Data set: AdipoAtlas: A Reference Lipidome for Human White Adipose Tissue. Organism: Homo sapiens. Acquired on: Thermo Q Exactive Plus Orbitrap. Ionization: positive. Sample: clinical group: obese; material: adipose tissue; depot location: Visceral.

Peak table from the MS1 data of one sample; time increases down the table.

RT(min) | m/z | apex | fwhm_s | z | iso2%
0.04 | 165.077 | 7.6e5 | 7 | - | -
0.04 | 154.097 | 7.1e5 | 7 | - | -
0.04 | 215.089 | 6.5e5 | 12 | - | -
0.04 | 232.119 | 4.9e5 | 34 | - | -
0.04 | 153.077 | 4.4e5 | 3 | - | -
0.04 | 216.094 | 4.3e5 | 4 | - | -
0.04 | 156.077 | 4.0e5 | 6 | - | -
0.04 | 215.087 | 3.9e5 | 3 | - | -
0.04 | 214.081 | 2.1e5 | 3 | - | -
0.05 | 153.139 | 6.8e5 | 2 | - | -
0.05 | 151.012 | 6.4e5 | 3 | - | -
0.05 | 179.093 | 6.4e5 | 6 | - | -
0.05 | 185.959 | 5.7e5 | 2 | - | -
0.05 | 184.144 | 4.5e5 | 2 | - | -
0.05 | 304.300 | 4.0e5 | 2 | - | -
0.05 | 173.201 | 3.7e5 | 2 | - | -
0.05 | 167.000 | 3.6e5 | 2 | - | -
0.05 | 150.103 | 3.2e5 | 7 | - | -
0.05 | 168.149 | 3.1e5 | 2 | - | -
0.05 | 205.028 | 2.9e5 | 3 | - | -
0.05 | 154.134 | 2.8e5 | 7 | - | -
0.05 | 162.009 | 2.6e5 | 2 | - | -
0.05 | 164.118 | 2.5e5 | 7 | - | -
0.05 | 257.132 | 2.4e5 | 3 | - | -
0.05 | 242.046 | 1.9e5 | 2 | - | -
0.06 | 157.170 | 9.1e5 | 3 | - | -
0.06 | 203.032 | 7.0e5 | 3 | - | -
0.06 | 186.995 | 4.7e5 | 2 | - | -
0.06 | 162.006 | 4.1e5 | 2 | - | -
0.06 | 203.945 | 3.7e5 | 2 | - | -
0.06 | 187.957 | 3.1e5 | 2 | - | -
0.06 | 198.951 | 3.0e5 | 3 | - | -
0.06 | 249.003 | 2.9e5 | 2 | - | -
0.06 | 220.167 | 2.6e5 | 4 | - | -
0.06 | 324.217 | 2.4e5 | 3 | - | -
0.06 | 234.056 | 2.2e5 | 3 | - | -
0.06 | 243.243 | 2.0e5 | 3 | - | -
0.06 | 184.181 | 7.6e5 | 2 | - | -
0.06 | 155.118 | 6.9e5 | 3 | - | -
0.06 | 183.149 | 6.1e5 | 3 | - | -
0.06 | 245.078 | 3.0e5 | 20 | - | -
0.06 | 208.181 | 2.8e5 | 3 | - | -
0.07 | 152.948 | 1.1e6 | 4 | - | -
0.07 | 154.947 | 5.2e5 | 4 | - | -
0.07 | 185.165 | 4.0e5 | 2 | - | -
0.07 | 237.946 | 2.0e5 | 3 | - | -
0.07 | 157.134 | 2.0e5 | 4 | - | -
0.08 | 326.844 | 6.3e5 | 3 | - | -
0.08 | 413.778 | 5.3e5 | 3 | - | -
0.08 | 415.776 | 4.0e5 | 3 | - | -
0.08 | 157.083 | 3.1e5 | 25 | - | -
0.08 | 502.711 | 2.2e5 | 3 | - | -
0.08 | 210.196 | 2.1e5 | 3 | - | -
0.08 | 243.879 | 1.9e5 | 4 | - | -
0.08 | 504.709 | 1.9e5 | 3 | - | -
0.08 | 241.881 | 1.9e5 | 4 | - | -
0.09 | 162.969 | 1.9e6 | 6 | - | -
0.09 | 411.780 | 3.3e5 | 3 | - | -
0.09 | 297.942 | 2.7e5 | 24 | - | -
0.10 | 151.098 | 2.6e6 | 3 | 1 | -
0.10 | 164.967 | 9.2e5 | 11 | - | -
0.11 | 192.124 | 1.2e6 | 6 | - | -
0.11 | 152.118 | 5.1e5 | 7 | - | -
0.11 | 219.135 | 4.5e5 | 6 | - | -
0.11 | 202.109 | 3.7e5 | 5 | - | -
0.11 | 183.088 | 3.3e5 | 6 | - | -
0.11 | 218.140 | 3.0e5 | 6 | - | -
0.11 | 215.104 | 2.4e5 | 4 | - | -
0.11 | 235.166 | 2.4e5 | 7 | - | -
0.11 | 221.151 | 2.3e5 | 8 | - | -
0.11 | 258.146 | 2.0e5 | 4 | - | -
0.12 | 165.113 | 2.0e6 | 6 | 1 | -
0.12 | 178.109 | 1.2e6 | 6 | - | -
0.12 | 190.109 | 9.1e5 | 8 | 1 | -
0.12 | 180.124 | 7.2e5 | 6 | - | -
0.12 | 194.140 | 7.1e5 | 6 | - | -
0.12 | 176.093 | 6.9e5 | 8 | 1 | -
0.12 | 179.129 | 6.7e5 | 6 | - | -
0.12 | 204.124 | 5.6e5 | 6 | - | -
0.12 | 167.093 | 5.1e5 | 4 | - | -
0.12 | 217.119 | 4.5e5 | 7 | 1 | -
0.12 | 233.151 | 4.2e5 | 6 | - | -
0.12 | 231.135 | 4.2e5 | 5 | - | -
0.12 | 208.156 | 3.4e5 | 6 | - | -
0.12 | 188.093 | 3.1e5 | 6 | - | -
0.12 | 196.156 | 2.4e5 | 7 | - | -
0.12 | 205.119 | 2.1e5 | 4 | - | -
0.12 | 216.124 | 2.1e5 | 6 | - | -
0.12 | 175.098 | 3.2e5 | 7 | - | -
0.12 | 229.120 | 2.8e5 | 6 | - | -
0.12 | 194.104 | 2.4e5 | 3 | - | -
0.13 | 199.039 | 2.2e6 | 5 | - | -
0.14 | 179.978 | 4.3e5 | 27 | - | -
0.14 | 163.967 | 2.1e5 | 28 | - | -
0.15 | 202.994 | 1.9e6 | 7 | - | -
0.15 | 203.995 | 1.5e6 | 6 | - | -
0.15 | 210.058 | 1.1e6 | 33 | 1 | -
0.15 | 213.019 | 3.2e5 | 5 | - | -
0.16 | 162.969 | 1.9e6 | 2 | - | -
0.16 | 161.968 | 1.3e6 | 8 | - | -
0.17 | 176.023 | 1.1e6 | 8 | - | -
0.17 | 160.970 | 3.9e5 | 27 | - | -
0.17 | 214.084 | 3.6e5 | 3 | - | -
0.18 | 214.095 | 3.5e5 | 9 | - | -
0.18 | 202.073 | 2.0e5 | 25 | - | -
0.18 | 201.002 | 3.0e5 | 9 | - | -
0.19 | 223.096 | 4.2e5 | 9 | - | -
0.19 | 205.048 | 2.9e5 | 26 | - | -
0.19 | 165.965 | 2.8e5 | 26 | - | -
0.20 | 176.023 | 1.2e6 | 4 | - | -
0.20 | 158.978 | 1.0e6 | 29 | 1 | -
0.21 | 214.084 | 4.3e5 | 9 | - | -
0.21 | 181.979 | 2.0e5 | 7 | - | -
0.25 | 162.969 | 1.7e6 | 3 | - | -
0.25 | 201.072 | 1.3e6 | 24 | - | -
0.25 | 164.967 | 9.6e5 | 15 | - | -
0.26 | 203.995 | 1.6e6 | 19 | - | -
0.26 | 320.958 | 5.4e5 | 23 | - | -
0.26 | 201.002 | 3.4e5 | 17 | - | -
0.26 | 210.042 | 2.2e5 | 24 | - | -
0.27 | 165.113 | 8.9e5 | 5 | - | -
0.27 | 167.048 | 3.1e5 | 25 | - | -
0.28 | 158.154 | 1.2e6 | 4 | 1 | -
0.28 | 171.149 | 6.5e5 | 33 | - | -
0.29 | 162.969 | 1.9e6 | 10 | - | -
0.29 | 176.023 | 1.2e6 | 10 | - | -
0.29 | 163.968 | 3.6e5 | 24 | - | -
0.29 | 159.016 | 3.1e5 | 24 | - | -
0.29 | 176.988 | 2.9e5 | 26 | - | -
0.29 | 181.979 | 1.9e5 | 6 | - | -
0.31 | 163.098 | 1.7e6 | 5 | - | -
0.31 | 161.082 | 3.8e5 | 5 | - | -
0.31 | 175.098 | 2.1e5 | 4 | - | -
0.31 | 174.957 | 4.4e5 | 20 | - | -
0.32 | 204.994 | 5.2e5 | 26 | - | -
0.32 | 166.052 | 2.5e5 | 29 | - | -
0.32 | 240.028 | 2.2e5 | 19 | - | -
0.34 | 163.133 | 3.3e5 | 31 | - | -
0.35 | 158.154 | 1.2e6 | 5 | - | -
0.35 | 187.004 | 3.6e5 | 6 | - | -
0.35 | 196.170 | 3.0e5 | 34 | - | -
0.35 | 201.005 | 1.9e5 | 12 | - | -
0.36 | 153.113 | 1.7e6 | 4 | - | -
0.36 | 165.113 | 1.4e6 | 2 | - | -
0.36 | 193.986 | 7.0e5 | 25 | - | -
0.36 | 204.124 | 4.5e5 | 4 | - | -
0.36 | 177.113 | 4.3e5 | 8 | - | -
0.36 | 206.140 | 3.8e5 | 4 | - | -
0.36 | 179.093 | 3.4e5 | 8 | - | -
0.36 | 217.119 | 3.4e5 | 6 | - | -
0.36 | 170.129 | 2.8e5 | 23 | - | -
0.36 | 202.109 | 2.5e5 | 8 | - | -
0.36 | 208.156 | 2.3e5 | 6 | - | -
0.36 | 245.151 | 2.0e5 | 2 | - | -
0.37 | 184.144 | 2.9e5 | 27 | - | -
0.37 | 165.051 | 1.9e6 | 21 | 1 | -
0.37 | 183.061 | 1.8e6 | 23 | 1 | 15
0.37 | 205.994 | 7.7e5 | 25 | - | -
0.37 | 201.997 | 7.3e5 | 27 | - | -
0.37 | 315.964 | 3.1e5 | 24 | - | -
0.37 | 184.062 | 2.7e5 | 23 | - | -
0.37 | 206.992 | 2.3e5 | 23 | - | -
0.37 | 391.284 | 2.1e5 | 20 | 1 | -
0.37 | 208.991 | 2.0e5 | 10 | - | -
0.37 | 205.038 | 2.0e5 | 24 | - | -
0.38 | 235.012 | 4.1e5 | 19 | - | -
0.38 | 322.956 | 2.7e5 | 23 | - | -
0.38 | 298.347 | 2.5e5 | 27 | - | -
0.38 | 283.149 | 2.0e5 | 26 | - | -
0.39 | 177.055 | 8.4e5 | 29 | 1 | -
0.40 | 214.095 | 2.8e5 | 22 | - | -
0.40 | 186.112 | 2.4e5 | 25 | - | -
0.42 | 158.027 | 2.5e6 | 5 | - | -
0.42 | 176.983 | 1.1e6 | 4 | - | -
0.43 | 324.207 | 2.2e5 | 10 | - | -
0.44 | 162.969 | 1.5e6 | 5 | - | -
0.44 | 165.113 | 1.1e6 | 2 | - | -
0.44 | 178.109 | 7.6e5 | 2 | - | -
0.44 | 217.119 | 3.1e5 | 2 | - | -
0.44 | 206.140 | 2.9e5 | 2 | - | -
0.44 | 202.109 | 2.3e5 | 2 | - | -
0.44 | 164.093 | 2.0e5 | 2 | - | -
0.45 | 198.996 | 2.9e5 | 16 | - | -
0.46 | 371.996 | 2.6e5 | 6 | - | -
0.48 | 202.013 | 4.0e5 | 6 | - | -
0.48 | 406.133 | 2.7e5 | 6 | 1 | -
0.48 | 331.958 | 2.6e5 | 6 | - | -
0.48 | 245.005 | 2.2e5 | 6 | - | -
0.49 | 440.267 | 9.9e5 | 6 | 1 | -
0.49 | 464.133 | 6.7e5 | 6 | 1 | -
0.49 | 165.048 | 6.0e5 | 6 | - | -
0.49 | 184.003 | 5.6e5 | 6 | - | -
0.49 | 203.971 | 5.4e5 | 6 | - | -
0.49 | 243.117 | 5.2e5 | 6 | - | -
0.49 | 250.992 | 3.2e5 | 5 | - | -
0.49 | 478.149 | 3.0e5 | 5 | 1 | -
0.49 | 164.040 | 2.8e5 | 5 | - | -
0.49 | 450.117 | 2.7e5 | 6 | - | -
0.49 | 568.269 | 2.6e5 | 5 | 1 | -
0.49 | 497.159 | 2.4e5 | 6 | 1 | -
0.49 | 337.314 | 2.1e5 | 6 | - | -
0.50 | 292.284 | 5.4e5 | 6 | - | -
0.50 | 364.342 | 5.1e5 | 6 | - | -
0.50 | 202.973 | 2.4e5 | 5 | - | -
0.50 | 215.978 | 6.2e5 | 6 | 1 | 9
0.50 | 319.284 | 4.9e5 | 5 | 1 | -
0.50 | 160.987 | 2.4e5 | 6 | - | -
0.50 | 160.949 | 1.9e5 | 5 | - | -
0.51 | 416.267 | 1.5e6 | 6 | 1 | 5
0.51 | 201.976 | 1.3e6 | 6 | - | -
0.51 | 262.064 | 8.7e5 | 5 | 1 | -
0.51 | 444.299 | 6.1e5 | 6 | 1 | -
0.51 | 275.258 | 4.8e5 | 5 | 1 | -
0.51 | 372.241 | 4.4e5 | 5 | 1 | -
0.51 | 355.215 | 2.8e5 | 5 | 1 | -
0.51 | 320.316 | 2.5e5 | 6 | 1 | -
0.51 | 400.273 | 2.3e5 | 5 | - | -
0.51 | 421.223 | 2.0e5 | 6 | - | -
0.52 | 336.311 | 1.3e6 | 6 | - | -
0.52 | 443.221 | 1.2e6 | 5 | 1 | -
0.52 | 452.395 | 2.3e5 | 5 | 1 | -
0.52 | 350.102 | 2.2e5 | 5 | - | -
0.53 | 213.033 | 1.9e6 | 5 | 1 | 5
0.53 | 460.294 | 1.3e6 | 6 | 1 | -
0.53 | 504.320 | 7.1e5 | 6 | 1 | -
0.53 | 488.325 | 6.0e5 | 6 | 1 | -
0.53 | 230.059 | 3.5e5 | 5 | - | -
0.53 | 532.352 | 3.5e5 | 5 | 1 | -
0.53 | 408.368 | 3.0e5 | 6 | 1 | -
0.53 | 429.250 | 2.7e5 | 3 | - | -
0.54 | 492.324 | 8.3e5 | 4 | 1 | -
0.54 | 161.968 | 6.0e5 | 7 | - | -
0.54 | 293.124 | 2.6e5 | 3 | - | -
0.54 | 214.084 | 2.6e5 | 7 | - | -
0.55 | 169.086 | 2.2e5 | 5 | - | -
0.55 | 214.085 | 2.1e5 | 5 | - | -
0.56 | 548.347 | 2.6e5 | 4 | - | -
0.56 | 496.421 | 2.0e5 | 4 | - | -
0.57 | 916.797 | 2.8e5 | 2 | - | -
0.57 | 708.512 | 1.4e6 | 3 | 1 | -
0.57 | 462.289 | 6.9e5 | 3 | - | -
0.57 | 922.787 | 6.6e5 | 3 | 1 | -
0.57 | 816.708 | 6.6e5 | 4 | - | -
0.57 | 891.784 | 6.0e5 | 3 | - | -
0.57 | 864.766 | 5.4e5 | 3 | - | -
0.57 | 862.750 | 4.6e5 | 2 | - | -
0.57 | 888.802 | 4.4e5 | 2 | 1 | -
0.57 | 863.789 | 4.3e5 | 3 | - | -
0.57 | 894.755 | 4.3e5 | 3 | - | -
0.57 | 927.821 | 4.2e5 | 3 | 1 | -
0.57 | 868.739 | 4.1e5 | 3 | 1 | -
0.57 | 791.695 | 3.7e5 | 3 | - | -
0.57 | 861.774 | 3.6e5 | 3 | - | -
0.57 | 602.523 | 3.5e5 | 2 | - | -
0.57 | 762.661 | 3.3e5 | 2 | - | -
0.57 | 843.726 | 3.1e5 | 2 | - | -
0.57 | 906.776 | 3.1e5 | 2 | - | -
0.57 | 736.645 | 3.0e5 | 3 | - | -
0.57 | 835.758 | 2.5e5 | 2 | - | -
0.57 | 666.604 | 1.9e5 | 2 | - | -
0.58 | 607.548 | 3.8e5 | 3 | - | -
0.58 | 370.234 | 3.5e5 | 3 | - | -
0.59 | 521.657 | 1.4e6 | 2 | 3 | -
0.59 | 370.033 | 9.0e5 | 2 | - | -
0.59 | 391.495 | 8.7e5 | 2 | - | -
0.59 | 536.166 | 7.6e5 | 2 | - | -
0.59 | 893.800 | 4.1e5 | 3 | - | -
0.59 | 314.277 | 3.6e5 | 2 | - | -
0.60 | 428.360 | 2.5e6 | 8 | 1 | -
0.60 | 1108.846 | 1.3e6 | 3 | 1 | -
0.60 | 531.461 | 1.3e6 | 8 | - | -
0.60 | 425.288 | 1.2e6 | 2 | - | -
0.60 | 574.386 | 7.0e5 | 2 | - | -
0.62 | 423.326 | 2.4e6 | 10 | - | -
0.62 | 174.957 | 2.2e6 | 8 | - | -
0.62 | 516.442 | 1.7e6 | 8 | - | -
0.62 | 422.311 | 1.2e6 | 9 | - | -
0.62 | 583.378 | 1.1e6 | 4 | 2 | -
0.63 | 419.315 | 2.2e6 | 8 | - | -
0.63 | 518.457 | 2.0e6 | 9 | - | -
0.63 | 423.347 | 1.9e6 | 9 | - | -
0.63 | 622.614 | 1.8e6 | 8 | - | -
0.63 | 383.331 | 1.7e6 | 10 | - | -
0.63 | 301.216 | 1.5e6 | 6 | - | -
0.63 | 300.125 | 1.2e6 | 8 | - | -
0.63 | 870.755 | 2.4e6 | 6 | 1 | -
0.63 | 371.316 | 2.3e6 | 8 | - | -
0.63 | 766.693 | 2.3e6 | 6 | 1 | -
0.63 | 805.707 | 2.3e6 | 9 | - | -
0.63 | 573.329 | 2.1e6 | 8 | - | -
0.63 | 223.133 | 2.0e6 | 8 | - | -
0.63 | 558.510 | 1.9e6 | 4 | - | -
0.63 | 606.545 | 1.8e6 | 7 | - | -
0.63 | 692.463 | 1.8e6 | 9 | - | -
0.63 | 896.770 | 1.8e6 | 6 | 1 | -
0.63 | 862.786 | 1.7e6 | 6 | - | -
0.63 | 193.086 | 1.6e6 | 8 | - | -
0.63 | 601.519 | 1.4e6 | 6 | - | -
0.63 | 550.556 | 1.4e6 | 7 | - | -
0.63 | 466.426 | 1.3e6 | 8 | - | -
0.63 | 924.801 | 1.3e6 | 7 | - | -
0.63 | 554.478 | 1.3e6 | 6 | - | -
0.63 | 634.650 | 1.3e6 | 4 | - | -
0.63 | 461.363 | 1.2e6 | 3 | - | -
0.63 | 417.337 | 1.2e6 | 5 | - | -
0.63 | 935.644 | 1.1e6 | 5 | - | -
0.63 | 291.232 | 1.0e6 | 4 | - | -
0.63 | 790.692 | 1.0e6 | 4 | - | -
0.63 | 449.326 | 1.0e6 | 4 | - | -
0.63 | 285.242 | 1.0e6 | 4 | - | -
0.63 | 552.433 | 9.5e5 | 4 | - | -
0.63 | 516.260 | 8.1e5 | 3 | - | -
0.64 | 536.504 | 2.6e6 | 8 | - | -
0.64 | 165.051 | 2.3e6 | 8 | - | -
0.64 | 303.232 | 1.9e6 | 7 | - | -
0.64 | 314.117 | 1.9e6 | 7 | - | -
0.64 | 431.316 | 1.6e6 | 8 | - | -
0.64 | 311.258 | 1.6e6 | 5 | - | -
0.64 | 337.274 | 1.6e6 | 5 | - | -
0.64 | 521.457 | 1.5e6 | 7 | - | -
0.64 | 523.472 | 1.5e6 | 4 | - | -
0.64 | 650.646 | 1.4e6 | 7 | - | -
0.64 | 521.512 | 1.3e6 | 8 | - | -
0.64 | 409.310 | 1.2e6 | 6 | - | -
0.64 | 226.180 | 1.1e6 | 4 | - | -
0.64 | 468.441 | 1.0e6 | 9 | - | -
0.64 | 618.546 | 9.9e5 | 5 | - | -
0.64 | 443.352 | 9.8e5 | 4 | - | -
0.64 | 163.112 | 9.6e5 | 4 | - | -
0.64 | 421.306 | 8.5e5 | 5 | - | -
0.65 | 172.116 | 2.1e6 | 7 | - | -
0.65 | 261.243 | 2.1e6 | 8 | - | -
0.65 | 510.489 | 1.8e6 | 7 | - | -
0.65 | 235.169 | 1.8e6 | 8 | - | -
0.65 | 664.661 | 1.7e6 | 8 | - | -
0.65 | 660.556 | 1.7e6 | 7 | - | -
0.65 | 738.661 | 1.6e6 | 3 | - | -
0.65 | 566.551 | 1.6e6 | 9 | - | -
0.65 | 796.740 | 1.5e6 | 8 | - | -
0.65 | 662.572 | 1.5e6 | 7 | - | -
0.65 | 594.583 | 1.5e6 | 6 | - | -
0.65 | 287.237 | 1.5e6 | 8 | - | -
0.65 | 634.614 | 1.4e6 | 8 | - | -
0.65 | 586.541 | 1.4e6 | 7 | - | -
0.65 | 621.601 | 1.4e6 | 5 | - | -
0.65 | 342.300 | 1.2e6 | 15 | - | -
0.65 | 547.472 | 1.2e6 | 5 | - | -
0.65 | 551.504 | 1.1e6 | 4 | - | -
0.65 | 179.107 | 1.1e6 | 9 | - | -
0.65 | 890.781 | 1.0e6 | 6 | - | -
0.66 | 245.111 | 2.3e6 | 9 | - | -
0.66 | 249.185 | 1.8e6 | 8 | - | -
0.66 | 344.243 | 1.6e6 | 8 | - | -
0.66 | 331.002 | 1.6e6 | 6 | - | -
0.66 | 464.167 | 1.3e6 | 8 | - | -
0.67 | 399.251 | 2.6e6 | 9 | - | -
0.67 | 193.159 | 2.4e6 | 8 | - | -
0.67 | 270.243 | 2.4e6 | 11 | - | -
0.67 | 358.201 | 2.2e6 | 7 | - | -
0.67 | 273.185 | 2.0e6 | 7 | - | -
0.67 | 264.254 | 2.0e6 | 8 | - | -
0.67 | 372.275 | 2.0e6 | 8 | - | -
0.67 | 269.248 | 1.8e6 | 8 | - | -
0.67 | 354.300 | 1.8e6 | 8 | - | -
0.67 | 226.123 | 1.7e6 | 7 | - | -
0.67 | 158.154 | 1.7e6 | 12 | - | -
0.67 | 428.366 | 1.6e6 | 6 | - | -
0.67 | 256.264 | 1.6e6 | 6 | - | -
0.67 | 360.181 | 1.6e6 | 5 | - | -
0.67 | 253.180 | 1.6e6 | 9 | - | -
0.67 | 647.617 | 1.5e6 | 9 | - | -
0.67 | 269.175 | 1.5e6 | 5 | - | -
0.67 | 295.227 | 1.4e6 | 7 | - | -
0.67 | 934.640 | 1.4e6 | 10 | - | -
0.67 | 253.144 | 1.4e6 | 8 | - | -
0.67 | 273.221 | 1.3e6 | 7 | - | -
0.67 | 307.263 | 1.3e6 | 6 | - | -
0.67 | 443.334 | 1.2e6 | 9 | - | -
0.67 | 400.306 | 1.1e6 | 8 | - | -
0.67 | 221.154 | 1.1e6 | 4 | - | -
0.67 | 287.201 | 1.0e6 | 5 | - | -
0.68 | 209.154 | 2.6e6 | 9 | - | -
0.68 | 211.054 | 2.5e6 | 7 | - | -
0.68 | 225.069 | 2.5e6 | 8 | - | -
0.68 | 330.264 | 2.3e6 | 13 | - | -
0.68 | 630.619 | 2.2e6 | 6 | - | -
0.68 | 434.245 | 2.2e6 | 7 | - | -
0.68 | 416.366 | 2.1e6 | 8 | - | -
0.68 | 852.792 | 1.9e6 | 6 | - | -
0.68 | 594.417 | 1.8e6 | 9 | - | -
0.68 | 322.295 | 1.8e6 | 8 | - | -
0.68 | 191.180 | 1.8e6 | 8 | - | -
0.68 | 289.237 | 1.7e6 | 8 | - | -
0.68 | 376.176 | 1.7e6 | 7 | - | -
0.68 | 569.431 | 1.7e6 | 9 | - | -
0.68 | 607.622 | 1.6e6 | 8 | - | -
0.68 | 351.330 | 1.5e6 | 8 | - | -
0.68 | 845.743 | 1.5e6 | 6 | - | -
0.68 | 263.082 | 1.5e6 | 4 | - | -
0.68 | 195.138 | 1.5e6 | 8 | - | -
